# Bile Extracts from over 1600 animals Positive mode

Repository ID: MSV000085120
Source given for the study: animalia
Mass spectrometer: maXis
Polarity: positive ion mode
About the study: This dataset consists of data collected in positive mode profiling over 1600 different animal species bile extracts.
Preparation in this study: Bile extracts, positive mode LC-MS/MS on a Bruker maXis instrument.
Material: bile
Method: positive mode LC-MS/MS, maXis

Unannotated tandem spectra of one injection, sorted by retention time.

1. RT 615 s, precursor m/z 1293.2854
n	Product m/z	rel. int.
1	285.0398	13
2	359.0579	13
3	467.0985	35
4	468.0971	19
5	541.1232	100
6	542.1213	46
7	543.1064	39
8	615.1400	19
9	616.1384	13
10	729.1548	21
11	731.1443	19
12	1225.2866	18
13	1226.3143	30
14	1227.2308	17
15	1227.3074	31
16	1228.3292	15
17	1288.2854	35
18	1289.1240	13
19	1289.2596	71
20	1290.1064	14
21	1290.2386	78
22	1291.2419	66

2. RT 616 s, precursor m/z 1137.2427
n	Product m/z	rel. int.
1	226.9560	7
2	239.0956	18
3	240.0915	7
4	241.0928	6
5	299.0717	5
6	300.0576	5
7	345.0009	4
8	355.0405	4
9	362.9296	5
10	372.1055	4
11	415.0372	5
12	417.0560	6
13	429.1101	5
14	551.0346	9
15	1003.2629	5
16	1004.2628	5
17	1005.2429	5
18	1009.1899	4
19	1065.2694	6
20	1066.2631	5
21	1135.2537	17
22	1137.2391	100

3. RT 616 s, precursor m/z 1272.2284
n	Product m/z	rel. int.
1	135.0105	67
2	167.0475	49
3	225.0120	44
4	226.9525	52
5	239.0971	100
6	359.0276	44
7	430.9227	51
8	1135.2698	53
9	1270.3275	58

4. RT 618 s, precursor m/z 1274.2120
n	Product m/z	rel. int.
1	158.9089	4
2	169.0732	4
3	223.0649	5
4	226.9495	5
5	239.0981	7
6	240.0853	7
7	336.9057	5
8	430.0767	6
9	473.9799	4
10	1064.3903	4
11	1137.2994	4
12	1140.2155	4
13	1211.2686	4
14	1271.1572	25
15	1271.2333	30
16	1271.3245	12
17	1271.9749	7
18	1272.0588	6
19	1272.2092	43
20	1274.2137	100

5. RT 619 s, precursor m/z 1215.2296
n	Product m/z	rel. int.
1	355.0695	4
2	359.0229	4
3	1211.2456	17
4	1212.2479	33
5	1213.2412	97
6	1215.2389	100

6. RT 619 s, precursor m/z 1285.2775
n	Product m/z	rel. int.
1	225.0479	6
2	226.9459	10
3	239.1040	15
4	241.0967	8
5	295.0687	5
6	300.0501	6
7	300.0735	6
8	355.0727	8
9	356.0385	6
10	359.0247	8
11	360.0187	6
12	371.0961	13
13	375.0834	6
14	541.1205	9
15	608.9420	6
16	1010.8164	6
17	1226.2882	6
18	1227.2394	6
19	1227.3103	6
20	1228.3199	7
21	1282.2028	7
22	1285.2856	100

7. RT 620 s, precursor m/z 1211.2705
n	Product m/z	rel. int.
1	167.0511	33
2	226.9424	36
3	239.0894	100
4	243.9350	21
5	269.9173	22
6	283.0420	23
7	294.9489	26
8	295.0977	33
9	299.0566	56
10	356.0615	24
11	369.1333	21
12	428.9725	21
13	535.9847	24
14	550.0026	24
15	625.0536	26
16	834.0687	21
17	847.0792	29
18	993.0734	25
19	1139.2209	21
20	1199.3950	23
21	1209.2043	22

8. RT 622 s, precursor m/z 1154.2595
n	Product m/z	rel. int.
1	167.0497	6
2	226.9369	4
3	227.0392	3
4	239.0902	11
5	240.0973	4
6	299.0595	3
7	355.0706	6
8	356.0784	3
9	369.1206	5
10	420.8838	3
11	430.0981	3
12	489.0614	3
13	669.2111	3
14	681.8179	3
15	734.9393	3
16	816.9589	3
17	1151.1284	3
18	1151.2764	24
19	1152.1327	5
20	1152.2802	40
21	1152.7043	3
22	1154.2428	100

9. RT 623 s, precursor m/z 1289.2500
n	Product m/z	rel. int.
1	239.0981	10
2	285.0062	12
3	285.0345	7
4	299.0547	5
5	467.0889	5
6	541.1173	17
7	542.1140	5
8	615.0812	6
9	615.1354	8
10	655.1010	5
11	729.0984	5
12	1188.0934	5
13	1225.2338	6
14	1225.2988	8
15	1226.2500	6
16	1226.3142	8
17	1285.2268	21
18	1285.2787	26
19	1286.1080	9
20	1286.2745	59
21	1287.2748	100
22	1289.2604	92

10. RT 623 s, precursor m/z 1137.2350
n	Product m/z	rel. int.
1	167.0567	10
2	209.0424	6
3	225.0187	5
4	226.9477	6
5	239.1025	15
6	240.0939	5
7	299.0680	16
8	355.0753	7
9	357.0534	8
10	372.0901	13
11	415.2140	5
12	420.9874	5
13	430.9179	4
14	603.0903	4
15	609.9858	5
16	672.9230	5
17	1004.2074	6
18	1135.1672	6
19	1135.2206	7
20	1137.2444	100

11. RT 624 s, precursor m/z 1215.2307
n	Product m/z	rel. int.
1	1211.2549	8
2	1212.2567	12
3	1212.9758	4
4	1213.2297	89
5	1215.2338	100

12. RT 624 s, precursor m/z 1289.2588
n	Product m/z	rel. int.
1	285.0334	5
2	299.0648	4
3	467.1018	9
4	541.0708	12
5	541.1198	15
6	542.1279	13
7	729.1473	7
8	1153.2592	5
9	1225.2913	11
10	1226.2592	6
11	1226.3148	6
12	1227.3120	7
13	1285.2683	33
14	1286.0526	5
15	1286.2792	60
16	1287.0609	11
17	1287.2633	100
18	1287.7423	6
19	1289.2587	93

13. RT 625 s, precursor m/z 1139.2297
n	Product m/z	rel. int.
1	135.0265	6
2	158.9631	10
3	168.0504	6
4	216.9300	6
5	226.9492	11
6	356.0533	6
7	357.0586	9
8	362.9225	13
9	418.9789	9
10	460.8694	6
11	518.7609	6
12	542.1160	7
13	1135.2185	7
14	1136.1779	6
15	1136.2710	9
16	1136.9736	7
17	1137.2306	100
18	1139.2230	99

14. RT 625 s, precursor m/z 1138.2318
n	Product m/z	rel. int.
1	101.0551	7
2	209.0305	6
3	226.9489	20
4	239.0916	16
5	345.9796	6
6	372.1030	8
7	392.9489	6
8	431.0929	6
9	1135.1217	6
10	1135.2555	21
11	1136.0256	6
12	1136.1826	6
13	1136.2471	19
14	1138.2310	100

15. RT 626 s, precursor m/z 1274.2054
n	Product m/z	rel. int.
1	226.9543	6
2	239.0942	13
3	498.8947	7
4	790.9013	6
5	1270.3019	6
6	1271.0414	7
7	1271.2017	36
8	1272.2288	52
9	1272.2959	23
10	1274.2041	100

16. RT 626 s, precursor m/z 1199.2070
n	Product m/z	rel. int.
1	226.9524	12
2	228.0163	5
3	239.0955	8
4	241.0909	5
5	362.9203	5
6	362.9560	4
7	411.0531	4
8	472.8747	5
9	541.1206	5
10	542.1204	5
11	759.0168	5
12	1061.2627	7
13	1062.2678	7
14	1063.1951	5
15	1063.2567	13
16	1064.2754	10
17	1065.2896	8
18	1113.0128	5
19	1196.2229	16
20	1196.9877	5
21	1197.1937	71
22	1199.2029	100

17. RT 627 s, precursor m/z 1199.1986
n	Product m/z	rel. int.
1	100.0587	8
2	226.9546	20
3	227.0298	6
4	362.9034	6
5	430.9212	10
6	862.3796	6
7	930.8017	6
8	1061.2313	10
9	1061.2892	10
10	1062.2129	6
11	1062.2644	9
12	1063.1262	6
13	1064.3237	8
14	1137.2505	6
15	1195.1858	6
16	1195.2385	6
17	1196.1943	18
18	1196.9700	7
19	1197.2089	100
20	1199.2086	92

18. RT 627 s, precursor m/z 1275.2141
n	Product m/z	rel. int.
1	175.0231	6
2	226.9498	12
3	285.0426	10
4	359.0363	7
5	371.0993	5
6	387.1317	5
7	404.9232	6
8	430.8987	6
9	498.9118	5
10	1136.2909	5
11	1211.2676	7
12	1271.2096	20
13	1272.0294	7
14	1272.1111	13
15	1272.2244	37
16	1272.3813	6
17	1272.9816	9
18	1273.0999	22
19	1273.2100	91
20	1275.2031	100

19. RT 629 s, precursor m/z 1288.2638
n	Product m/z	rel. int.
1	239.0880	7
2	240.0976	8
3	285.0404	11
4	298.9365	5
5	359.0422	6
6	461.1223	5
7	541.1243	8
8	544.1095	5
9	616.1572	6
10	1151.3024	5
11	1152.2656	6
12	1153.3276	6
13	1225.2969	8
14	1227.2810	5
15	1284.9742	6
16	1285.0564	5
17	1285.1285	6
18	1285.1869	17
19	1285.2909	41
20	1286.0072	10
21	1286.2700	67
22	1288.2543	100

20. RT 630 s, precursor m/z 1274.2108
n	Product m/z	rel. int.
1	209.0479	4
2	239.0854	7
3	285.0468	6
4	639.0960	5
5	702.8763	5
6	1271.0796	8
7	1271.1813	22
8	1271.2325	25
9	1272.0863	7
10	1272.1421	15
11	1272.2147	51
12	1274.2119	100

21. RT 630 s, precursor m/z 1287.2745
n	Product m/z	rel. int.
1	226.9397	4
2	239.0856	7
3	285.0346	4
4	355.0690	4
5	357.0724	6
6	359.0423	4
7	371.1169	3
8	380.9519	3
9	399.0924	4
10	415.0381	5
11	429.0843	4
12	430.0670	5
13	512.9277	3
14	550.0259	4
15	610.8870	4
16	893.0232	3
17	1155.2673	3
18	1226.3438	3
19	1285.1129	5
20	1285.2784	53
21	1287.2634	100

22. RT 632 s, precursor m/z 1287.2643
n	Product m/z	rel. int.
1	226.9496	5
2	239.1003	4
3	270.9779	4
4	355.0628	3
5	356.0688	3
6	359.0454	4
7	362.9363	3
8	373.0963	6
9	417.0322	3
10	445.1238	4
11	492.0479	3
12	541.1270	3
13	542.1350	3
14	542.9155	3
15	639.0894	3
16	775.0703	3
17	1154.2579	5
18	1214.2914	3
19	1225.1530	3
20	1285.0946	4
21	1285.2742	38
22	1287.2729	100

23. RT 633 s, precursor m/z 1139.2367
n	Product m/z	rel. int.
1	158.9588	7
2	226.9376	5
3	226.9583	6
4	239.0909	8
5	241.0843	7
6	299.0668	6
7	303.0260	5
8	362.9058	6
9	418.0392	5
10	430.9169	9
11	498.8914	6
12	581.0770	7
13	1135.2457	5
14	1136.2162	10
15	1136.2671	12
16	1136.9316	7
17	1137.0101	6
18	1137.0848	6
19	1137.2303	100
20	1139.2344	85

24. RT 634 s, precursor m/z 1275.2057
n	Product m/z	rel. int.
1	167.0623	5
2	239.0942	12
3	240.0962	6
4	241.0989	5
5	297.0836	6
6	299.0627	7
7	371.1057	8
8	430.9006	6
9	507.0292	5
10	507.0978	6
11	597.8696	5
12	770.8430	8
13	1138.2213	6
14	1185.1644	5
15	1207.1046	7
16	1271.1110	6
17	1271.2258	21
18	1272.2141	53
19	1272.8969	5
20	1273.0463	15
21	1273.2080	80
22	1275.1970	100

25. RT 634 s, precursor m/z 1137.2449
n	Product m/z	rel. int.
1	158.9628	8
2	225.0407	12
3	226.9508	15
4	239.0650	11
5	239.0994	24
6	240.0975	11
7	241.0920	16
8	295.0903	9
9	298.0206	8
10	301.0661	7
11	357.0742	8
12	361.0270	8
13	362.9415	8
14	498.8900	10
15	1135.1901	14
16	1135.2390	18
17	1137.2292	100

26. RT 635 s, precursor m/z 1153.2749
n	Product m/z	rel. int.
1	167.0550	4
2	225.0466	2
3	226.9521	2
4	239.0936	6
5	299.0583	2
6	355.0734	2
7	357.0591	3
8	430.0860	2
9	1151.1046	5
10	1151.2838	45
11	1153.2690	100

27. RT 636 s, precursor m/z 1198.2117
n	Product m/z	rel. int.
1	167.0551	7
2	221.0887	6
3	226.9499	9
4	239.0959	6
5	240.0681	6
6	344.9807	7
7	359.0259	6
8	379.9237	5
9	430.9006	6
10	443.0699	5
11	624.8936	5
12	1064.2677	5
13	1195.1764	8
14	1195.2654	11
15	1196.1299	9
16	1196.2145	20
17	1196.2869	14
18	1198.2053	100

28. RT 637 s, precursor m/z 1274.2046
n	Product m/z	rel. int.
1	240.1047	10
2	299.0631	8
3	337.8335	6
4	467.0680	6
5	640.8557	6
6	761.7854	6
7	1136.2648	6
8	1137.2018	6
9	1151.2880	10
10	1270.9380	6
11	1271.1573	15
12	1271.2153	34
13	1272.0626	9
14	1272.1990	46
15	1272.2345	52
16	1274.2076	100

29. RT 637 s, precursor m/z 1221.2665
n	Product m/z	rel. int.
1	285.0401	29
2	467.1034	34
3	468.1039	18
4	541.1204	100
5	542.1225	55
6	543.1283	24
7	544.1262	20
8	581.1086	22
9	615.1409	49
10	655.1320	31
11	656.1310	25
12	1151.2939	40
13	1152.2833	36
14	1153.2638	32
15	1153.3003	29
16	1154.2931	30
17	1155.2788	27
18	1216.2443	59
19	1217.1664	31
20	1217.2338	77
21	1218.2343	63
22	1219.2291	39

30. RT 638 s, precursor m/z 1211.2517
n	Product m/z	rel. int.
1	167.0547	19
2	225.0411	11
3	239.0947	27
4	299.0621	13
5	355.0562	9
6	356.0731	16
7	357.0768	9
8	359.0282	8
9	415.0265	8
10	476.9749	8
11	668.9918	9
12	685.0094	8
13	760.0217	9
14	818.9895	8
15	891.0071	11
16	980.0910	11
17	981.0557	8
18	1071.1764	9
19	1151.2760	9
20	1152.2970	14
21	1153.2810	12
22	1211.2465	100

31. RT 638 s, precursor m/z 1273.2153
n	Product m/z	rel. int.
1	167.0540	10
2	239.0952	24
3	241.0922	6
4	358.9901	8
5	360.0312	8
6	546.8445	6
7	615.1287	7
8	776.0933	6
9	1022.9915	6
10	1069.1271	7
11	1090.9922	6
12	1271.0706	7
13	1271.2444	56
14	1273.2184	100

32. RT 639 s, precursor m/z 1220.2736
n	Product m/z	rel. int.
1	355.0759	10
2	467.0942	14
3	468.0995	13
4	541.1197	51
5	542.1202	32
6	543.1254	18
7	615.1432	27
8	616.1364	10
9	655.1310	29
10	656.1426	13
11	657.1408	12
12	729.1313	8
13	1151.2980	25
14	1152.2866	27
15	1153.2893	20
16	1154.3059	13
17	1155.3025	11
18	1215.2367	50
19	1216.0861	11
20	1216.2312	86
21	1217.2328	100
22	1218.2290	63

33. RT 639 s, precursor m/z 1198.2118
n	Product m/z	rel. int.
1	167.0606	5
2	225.0462	6
3	239.0955	5
4	240.0938	8
5	241.0760	5
6	362.9176	5
7	480.0007	5
8	820.0336	5
9	849.0883	5
10	1195.2126	10
11	1196.0918	7
12	1196.1750	10
13	1196.2354	27
14	1198.2081	100

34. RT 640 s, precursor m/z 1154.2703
n	Product m/z	rel. int.
1	239.0936	4
2	299.0642	1
3	1151.0687	1
4	1151.2802	22
5	1152.1254	3
6	1152.2887	28
7	1154.2665	100

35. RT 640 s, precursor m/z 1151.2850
n	Product m/z	rel. int.
1	167.0560	9
2	225.0420	7
3	226.0456	5
4	239.0567	7
5	239.0938	22
6	295.1039	5
7	299.0587	14
8	300.0576	5
9	355.0701	10
10	356.0740	8
11	357.0672	8
12	359.0316	8
13	371.1045	9
14	415.0427	4
15	417.0084	5
16	429.0880	8
17	541.1239	7
18	543.1184	12
19	760.0374	4
20	1079.2665	5
21	1080.2698	7
22	1151.2877	100

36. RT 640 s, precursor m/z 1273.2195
n	Product m/z	rel. int.
1	158.9748	6
2	167.0097	4
3	239.1024	5
4	250.1757	5
5	373.0869	5
6	430.9213	5
7	683.9503	4
8	1055.1309	5
9	1138.1907	5
10	1138.2433	6
11	1216.2112	5
12	1271.0554	8
13	1271.1704	26
14	1271.2439	31
15	1273.2137	100

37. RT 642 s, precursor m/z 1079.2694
n	Product m/z	rel. int.
1	299.0724	4
2	356.0803	3
3	1076.9791	5
4	1077.0928	8
5	1077.2612	83
6	1079.2665	100

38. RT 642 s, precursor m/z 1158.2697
n	Product m/z	rel. int.
1	1153.2711	19
2	1154.2668	63
3	1155.2678	100
4	1156.0521	5
5	1156.2637	80
6	1158.2592	25

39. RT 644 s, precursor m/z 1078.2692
n	Product m/z	rel. int.
1	158.9668	2
2	226.9560	7
3	239.0910	4
4	241.0795	2
5	299.0622	6
6	355.0699	6
7	356.0615	7
8	357.0590	3
9	357.0845	4
10	358.0717	3
11	359.0019	3
12	359.0293	3
13	359.0616	2
14	361.0294	2
15	371.0955	5
16	373.0636	2
17	418.9963	2
18	429.0789	3
19	445.1081	2
20	447.1101	2
21	1076.2667	2
22	1078.2676	100

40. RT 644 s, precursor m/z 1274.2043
n	Product m/z	rel. int.
1	186.0676	3
2	216.9299	4
3	239.0311	4
4	239.0801	7
5	239.1007	7
6	241.1048	4
7	362.9128	6
8	394.0660	3
9	467.1054	4
10	507.0872	4
11	631.9782	4
12	1077.2872	4
13	1132.0962	4
14	1138.2518	4
15	1139.2217	4
16	1152.1499	3
17	1215.2567	4
18	1271.0602	7
19	1271.2240	26
20	1272.2216	34
21	1272.3655	4
22	1274.2214	100

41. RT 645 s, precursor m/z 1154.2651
n	Product m/z	rel. int.
1	167.0567	1
2	221.0863	1
3	225.0435	1
4	239.1016	1
5	240.0988	2
6	241.1025	1
7	299.0646	1
8	355.0674	1
9	356.0569	1
10	357.0660	1
11	373.0939	1
12	418.9914	1
13	761.0322	1
14	1067.1536	1
15	1082.2625	1
16	1150.7981	1
17	1151.0593	1
18	1151.1244	1
19	1151.2852	10
20	1151.9570	1
21	1152.2806	14
22	1154.2671	100

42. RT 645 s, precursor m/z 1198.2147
n	Product m/z	rel. int.
1	207.0370	5
2	226.9526	12
3	227.0332	7
4	239.0599	6
5	239.0860	11
6	240.1016	7
7	241.0862	8
8	272.9907	5
9	295.0909	5
10	299.0533	7
11	301.0414	5
12	373.0747	6
13	415.0378	5
14	417.0530	5
15	819.3451	5
16	1080.2823	5
17	1195.1328	8
18	1195.2206	6
19	1196.1929	11
20	1196.2607	13
21	1196.3350	8
22	1198.2062	100

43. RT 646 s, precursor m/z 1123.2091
n	Product m/z	rel. int.
1	158.9690	10
2	167.0543	7
3	226.9508	10
4	240.0873	5
5	283.0519	5
6	285.0152	6
7	356.0771	6
8	430.9131	8
9	610.7542	5
10	1119.1799	5
11	1121.2076	96
12	1123.2122	100

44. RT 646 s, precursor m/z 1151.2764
n	Product m/z	rel. int.
1	135.0209	25
2	167.0501	22
3	168.0535	14
4	223.0573	12
5	225.0441	19
6	226.9561	12
7	239.0952	92
8	240.0965	35
9	299.0610	30
10	355.0631	29
11	373.0999	13
12	431.0811	14
13	542.1082	26
14	543.1219	24
15	615.1537	16
16	683.0110	14
17	1079.2371	17
18	1080.2565	13
19	1080.3071	14
20	1081.2573	14
21	1081.3103	13
22	1151.2769	100

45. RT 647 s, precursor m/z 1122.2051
n	Product m/z	rel. int.
1	167.0523	15
2	225.0469	6
3	226.9517	18
4	239.0959	8
5	240.0983	13
6	299.0622	12
7	355.0652	7
8	360.0116	6
9	362.9098	6
10	373.0868	6
11	596.9763	6
12	789.0988	6
13	1122.2089	100

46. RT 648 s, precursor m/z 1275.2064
n	Product m/z	rel. int.
1	226.9545	4
2	239.1013	8
3	355.0712	6
4	429.0854	6
5	507.0696	4
6	687.0129	4
7	1137.2379	4
8	1271.2015	15
9	1271.3645	5
10	1272.2235	34
11	1272.9254	5
12	1272.9922	8
13	1273.2167	95
14	1275.2079	100

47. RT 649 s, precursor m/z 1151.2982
n	Product m/z	rel. int.
1	135.0270	19
2	167.0591	33
3	208.0394	10
4	221.0876	15
5	225.0368	21
6	239.0625	17
7	239.0974	100
8	240.0983	26
9	299.0501	27
10	301.0620	13
11	355.0707	23
12	357.0583	14
13	359.0228	14
14	371.0986	11
15	415.0168	13
16	419.0026	12
17	429.0742	11
18	469.0912	11
19	552.9927	11
20	609.9908	12
21	845.0872	12
22	1151.2957	94

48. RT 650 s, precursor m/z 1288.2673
n	Product m/z	rel. int.
1	135.0278	8
2	149.0474	5
3	356.0714	5
4	357.0613	4
5	358.0908	4
6	359.0630	3
7	373.0967	4
8	566.0850	4
9	729.1634	4
10	1153.2986	4
11	1154.2638	4
12	1155.2896	5
13	1285.2787	52
14	1286.0645	4
15	1286.2860	82
16	1288.2683	100

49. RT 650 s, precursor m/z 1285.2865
n	Product m/z	rel. int.
1	167.0568	11
2	239.0950	33
3	240.1009	24
4	285.0300	9
5	299.0600	8
6	301.0580	10
7	355.0732	9
8	356.0339	8
9	356.0726	11
10	357.0662	12
11	359.0367	7
12	371.0963	11
13	415.0373	9
14	429.0851	11
15	431.0962	17
16	504.1081	8
17	774.0643	10
18	1129.1249	8
19	1146.1234	14
20	1242.1782	9
21	1283.1603	8
22	1285.2836	100

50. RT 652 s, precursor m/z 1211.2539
n	Product m/z	rel. int.
1	165.0814	13
2	167.0451	13
3	225.0421	20
4	239.0928	51
5	240.0962	35
6	241.0893	26
7	299.0536	37
8	542.1205	19
9	639.1092	15
10	760.9794	13
11	803.9593	13
12	804.9273	15
13	907.0449	17
14	921.0944	12
15	1068.1495	17
16	1069.0984	14
17	1073.1683	14
18	1140.2273	18
19	1141.1573	16
20	1141.2570	12
21	1142.2495	17
22	1211.2542	100

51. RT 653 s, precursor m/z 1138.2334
n	Product m/z	rel. int.
1	224.0661	3
2	239.0934	16
3	241.0953	4
4	299.0699	4
5	300.0560	3
6	315.1062	4
7	355.0451	3
8	357.0580	6
9	360.0312	3
10	362.9164	5
11	373.0752	4
12	374.0690	3
13	430.9022	4
14	431.0482	3
15	447.1026	4
16	1134.9363	4
17	1135.0330	5
18	1135.2340	32
19	1136.0411	4
20	1136.1195	10
21	1136.2634	36
22	1138.2402	100

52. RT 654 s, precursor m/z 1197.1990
n	Product m/z	rel. int.
1	135.0211	11
2	167.0632	6
3	226.9515	11
4	239.0887	9
5	240.0939	7
6	294.9231	6
7	419.0079	6
8	430.9186	7
9	498.8709	6
10	541.1232	7
11	611.9819	8
12	713.1111	8
13	773.0767	6
14	866.9809	7
15	984.1016	6
16	1061.2588	7
17	1135.2457	7
18	1137.2417	10
19	1138.2336	8
20	1195.1169	9
21	1195.2009	25
22	1197.2023	100

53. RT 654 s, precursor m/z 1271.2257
n	Product m/z	rel. int.
1	157.9936	6
2	164.9234	8
3	167.0510	11
4	225.0490	11
5	226.0401	6
6	239.0935	26
7	241.0878	8
8	418.9992	8
9	549.0228	8
10	968.0126	7
11	1040.0476	7
12	1133.1285	7
13	1135.2480	39
14	1136.0677	7
15	1136.2527	51
16	1137.1561	21
17	1137.2401	49
18	1138.2324	34
19	1139.2361	10
20	1140.2516	8
21	1269.3711	7
22	1271.2172	100

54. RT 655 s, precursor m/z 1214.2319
n	Product m/z	rel. int.
1	167.0582	1
2	226.0386	2
3	239.0950	2
4	240.0945	1
5	355.0567	1
6	356.0659	1
7	359.0150	1
8	430.9221	1
9	541.1262	1
10	615.1407	1
11	743.9801	1
12	805.9304	2
13	1075.2916	1
14	1076.2953	2
15	1077.2866	3
16	1078.2650	1
17	1079.2499	1
18	1211.1132	1
19	1211.2451	13
20	1212.2493	14
21	1212.6038	1
22	1214.2386	100

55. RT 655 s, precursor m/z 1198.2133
n	Product m/z	rel. int.
1	167.0585	6
2	226.9534	6
3	239.0980	8
4	240.0999	6
5	299.0600	7
6	467.1105	6
7	541.0607	6
8	541.0964	11
9	541.1266	14
10	542.1280	7
11	639.0525	7
12	921.1025	5
13	1135.2351	18
14	1136.0822	6
15	1136.2594	6
16	1195.1177	8
17	1195.1704	11
18	1195.2435	10
19	1195.2987	7
20	1196.1523	12
21	1196.2633	20
22	1198.2134	100

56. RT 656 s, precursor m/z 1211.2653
n	Product m/z	rel. int.
1	167.0569	25
2	225.0055	16
3	239.0939	31
4	299.0606	15
5	357.0725	13
6	543.1207	15
7	545.1041	13
8	641.0964	15
9	644.0931	16
10	715.1348	15
11	1075.2982	27
12	1076.2886	20
13	1077.2935	45
14	1078.1913	13
15	1078.2771	23
16	1080.2478	11
17	1138.2899	14
18	1139.2299	13
19	1140.1843	13
20	1140.2698	15
21	1142.2100	12
22	1211.2524	100

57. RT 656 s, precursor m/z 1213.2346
n	Product m/z	rel. int.
1	135.0123	1
2	239.0968	2
3	240.0899	1
4	241.0863	3
5	542.1178	2
6	818.9907	1
7	1075.0852	1
8	1075.2720	9
9	1076.1687	1
10	1076.2842	6
11	1077.3035	5
12	1078.1433	2
13	1078.2520	3
14	1078.3020	5
15	1079.1923	1
16	1079.2781	2
17	1080.2395	1
18	1080.3196	2
19	1140.2555	1
20	1211.0228	2
21	1211.2469	19
22	1213.2295	100

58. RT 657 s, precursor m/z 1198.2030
n	Product m/z	rel. int.
1	167.0583	5
2	169.0476	6
3	226.0497	4
4	240.0964	5
5	241.0894	5
6	460.9074	5
7	467.1011	9
8	541.1157	14
9	565.0789	4
10	615.1108	6
11	639.0950	5
12	713.1105	5
13	1061.1570	6
14	1135.1516	6
15	1135.2406	19
16	1136.2615	11
17	1140.1866	5
18	1195.2341	14
19	1196.0785	8
20	1196.1254	6
21	1196.2207	18
22	1198.2081	100

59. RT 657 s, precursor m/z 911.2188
n	Product m/z	rel. int.
1	167.0542	10
2	225.0412	10
3	226.9506	10
4	239.0925	23
5	240.1012	7
6	241.0949	5
7	299.0556	17
8	300.0565	10
9	301.0469	6
10	355.0605	22
11	356.0610	11
12	357.0661	17
13	358.9709	5
14	359.0302	18
15	360.0230	9
16	360.9967	5
17	361.0243	7
18	429.0829	9
19	430.0863	9
20	431.0782	9
21	432.0841	5
22	911.2137	100

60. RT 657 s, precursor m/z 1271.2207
n	Product m/z	rel. int.
1	167.0570	11
2	170.0523	10
3	225.0140	9
4	239.0943	22
5	285.0372	9
6	299.0627	9
7	608.9807	10
8	623.1677	9
9	697.1709	9
10	1120.3047	9
11	1135.1929	39
12	1135.2635	74
13	1136.2581	55
14	1137.1128	17
15	1137.2292	82
16	1137.2769	56
17	1138.0166	9
18	1138.1381	14
19	1138.2307	52
20	1139.2661	19
21	1140.2590	11
22	1271.2268	100

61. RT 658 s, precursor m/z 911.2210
n	Product m/z	rel. int.
1	167.0584	10
2	225.0386	7
3	226.0431	4
4	227.0431	5
5	239.0967	21
6	240.0939	4
7	241.0896	4
8	299.0644	17
9	300.0600	4
10	301.0556	4
11	355.0677	20
12	356.0659	7
13	357.0587	6
14	358.0625	3
15	359.0239	13
16	360.0236	11
17	361.0256	8
18	420.9925	3
19	429.0869	12
20	430.0871	12
21	431.0815	11
22	911.2200	100

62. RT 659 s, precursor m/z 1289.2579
n	Product m/z	rel. int.
1	226.9537	6
2	285.0274	4
3	541.1179	10
4	1119.2979	5
5	1120.3199	6
6	1121.2865	5
7	1285.2710	15
8	1286.0894	7
9	1286.2892	34
10	1287.0803	6
11	1287.2704	100
12	1289.2566	76

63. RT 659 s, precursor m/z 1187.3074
n	Product m/z	rel. int.
1	253.0647	14
2	467.1041	32
3	468.1011	22
4	541.1209	96
5	542.1122	49
6	543.1124	31
7	549.1394	31
8	550.1439	14
9	615.1283	28
10	616.1279	17
11	617.1422	18
12	623.1608	77
13	624.1622	43
14	625.1581	33
15	697.1960	21
16	698.1789	23
17	1119.3191	100
18	1120.3180	95
19	1121.3138	91
20	1122.2493	18
21	1122.3252	38
22	1123.2992	23
